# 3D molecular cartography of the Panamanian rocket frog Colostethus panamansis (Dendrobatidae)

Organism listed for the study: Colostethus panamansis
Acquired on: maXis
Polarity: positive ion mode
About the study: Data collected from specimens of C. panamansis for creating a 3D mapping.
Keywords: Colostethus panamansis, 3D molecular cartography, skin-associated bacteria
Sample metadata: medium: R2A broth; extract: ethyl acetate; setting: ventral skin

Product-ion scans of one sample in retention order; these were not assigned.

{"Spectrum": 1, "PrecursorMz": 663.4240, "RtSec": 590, "msms": {"622.0313": 97,"439.2893": 50,"435.2549": 37,"388.1757": 38,"338.1056": 53,"323.1804": 126,"322.1786": 432,"304.1398": 56,"245.1144": 37,"240.1378": 36,"239.1374": 59,"231.1574": 48,"230.1585": 67,"229.2912": 35,"229.1560": 1000,"227.0684": 41,"211.1428": 115,"198.1357": 47,"197.1219": 37,"183.1512": 190,"160.0474": 36,"102.0555": 46}}

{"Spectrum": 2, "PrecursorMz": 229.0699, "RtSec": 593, "msms": {"219.1057": 38,"214.0352": 40,"213.0392": 140,"212.0375": 1000,"187.1087": 32,"184.0614": 33,"177.1871": 37,"164.1075": 32,"160.0240": 43,"158.0255": 222,"151.0164": 33,"148.9743": 51,"146.0612": 35,"143.0955": 37,"141.0818": 50,"139.1102": 35,"125.0739": 76,"121.0638": 45,"115.0782": 39,"112.0219": 44,"108.0490": 102,"98.0583": 52}}

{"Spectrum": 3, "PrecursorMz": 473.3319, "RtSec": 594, "msms": {"470.6733": 52,"436.2260": 54,"415.3054": 94,"414.3102": 274,"413.3025": 1000,"337.1107": 65,"313.2848": 471,"310.2683": 122,"285.0771": 54,"250.9862": 50,"250.2525": 275,"242.1490": 56,"240.1423": 69,"231.0044": 97,"229.0625": 600,"212.0449": 66,"190.1391": 56,"186.0559": 50,"170.0615": 63,"166.0849": 52,"128.0709": 50,"115.0885": 47}}

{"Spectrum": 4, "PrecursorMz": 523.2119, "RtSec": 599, "msms": {"521.3054": 114,"427.3259": 142,"396.1597": 134,"395.1587": 131,"394.1555": 1000,"377.1414": 133,"376.1461": 392,"369.3151": 151,"349.1575": 141,"348.1674": 123,"293.1499": 107,"277.1238": 97,"257.0125": 103,"219.1077": 115,"208.0358": 99,"197.1346": 127,"195.1108": 114,"170.0565": 249,"152.0278": 134,"130.0658": 130,"124.0322": 114,"120.0807": 233}}

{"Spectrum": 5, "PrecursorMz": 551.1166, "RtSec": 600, "msms": {"483.1982": 80,"459.0116": 87,"438.1653": 98,"428.1925": 92,"326.1969": 76,"323.1858": 80,"304.0248": 94,"295.1595": 81,"275.1109": 84,"261.0940": 94,"254.1679": 84,"249.1241": 81,"244.1255": 129,"241.0847": 108,"228.0668": 121,"227.0661": 1000,"220.0334": 92,"209.0535": 95,"179.1939": 98,"114.0387": 96,"113.0365": 186,"97.0285": 713}}

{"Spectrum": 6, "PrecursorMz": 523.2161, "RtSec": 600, "msms": {"445.3231": 84,"427.3203": 80,"396.1640": 117,"395.1690": 137,"394.1585": 1000,"386.8113": 85,"376.1428": 188,"349.1598": 99,"348.1476": 188,"332.1799": 81,"299.0930": 87,"290.1960": 87,"282.1989": 79,"266.1712": 121,"265.1205": 285,"246.1241": 101,"219.1015": 90,"211.1166": 80,"185.0913": 83,"170.0445": 198,"136.0726": 111,"120.0811": 175}}

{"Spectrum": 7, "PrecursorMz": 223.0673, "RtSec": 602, "msms": {"221.1799": 137,"210.0182": 196,"209.0101": 653,"208.0340": 333,"207.0303": 1000,"201.9157": 137,"194.1257": 133,"192.9734": 111,"192.0153": 122,"191.0102": 180,"190.9936": 122,"189.0372": 137,"180.9804": 289,"180.1011": 141,"177.0630": 138,"165.0821": 145,"162.9356": 153,"159.0674": 195,"135.0920": 158,"109.1053": 188,"107.0839": 122}}

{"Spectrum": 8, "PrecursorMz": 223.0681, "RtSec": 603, "msms": {"223.0705": 152,"209.0432": 137,"209.0125": 1000,"208.0402": 159,"207.0346": 741,"197.1680": 169,"191.0004": 291,"181.0918": 233,"175.1169": 189,"174.0575": 131,"169.9472": 154,"169.0323": 319,"165.0985": 139,"162.1169": 250,"153.0211": 255,"149.0597": 171,"146.0984": 201,"145.0653": 154,"134.0967": 195,"121.0623": 174,"120.0801": 979,"103.0561": 163}}

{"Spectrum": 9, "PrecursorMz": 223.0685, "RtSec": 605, "msms": {"212.0125": 60,"210.0156": 72,"209.0470": 55,"209.0077": 248,"208.0336": 86,"207.0287": 117,"206.9929": 43,"198.9939": 50,"196.9732": 44,"193.0017": 50,"192.9803": 47,"191.0031": 164,"176.9786": 64,"136.1153": 66,"136.0482": 46,"135.0313": 41,"121.0877": 120,"120.0805": 1000,"115.0088": 65,"112.0043": 42,"103.0536": 88}}

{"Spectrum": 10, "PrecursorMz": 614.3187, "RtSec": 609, "msms": {"483.2238": 115,"455.2162": 87,"355.1647": 84,"354.1700": 458,"326.1688": 264,"286.1602": 97,"263.1448": 108,"261.1466": 82,"259.0924": 232,"244.1334": 93,"243.1341": 1000,"241.0812": 685,"225.1211": 574,"211.1106": 192,"198.1352": 156,"197.1272": 744,"197.0985": 114,"174.0968": 85,"173.0949": 217,"132.1019": 223,"120.9641": 86,"102.0528": 430}}

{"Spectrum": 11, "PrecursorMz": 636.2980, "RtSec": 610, "msms": {"634.2733": 129,"633.2976": 130,"545.2560": 147,"523.2018": 1000,"501.9941": 124,"436.1797": 126,"394.1602": 171,"389.2260": 131,"376.1416": 236,"353.2281": 341,"353.1760": 131,"353.1526": 128,"351.2133": 167,"321.2374": 119,"309.1686": 130,"303.1656": 156,"299.0800": 176,"283.1437": 119,"277.1075": 122,"229.1560": 123,"204.0943": 119,"185.0627": 189}}

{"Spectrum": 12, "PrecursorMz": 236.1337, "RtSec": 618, "msms": {"219.1470": 46,"218.0295": 24,"180.0590": 24,"177.0989": 24,"177.0732": 37,"176.9766": 26,"171.9890": 24,"166.0826": 86,"151.1039": 35,"150.0582": 35,"149.0565": 26,"134.0674": 31,"131.0497": 87,"125.0906": 40,"121.0837": 108,"120.0807": 1000,"118.0728": 30,"109.0393": 27,"104.0580": 38,"103.0537": 124,"102.9127": 26}}
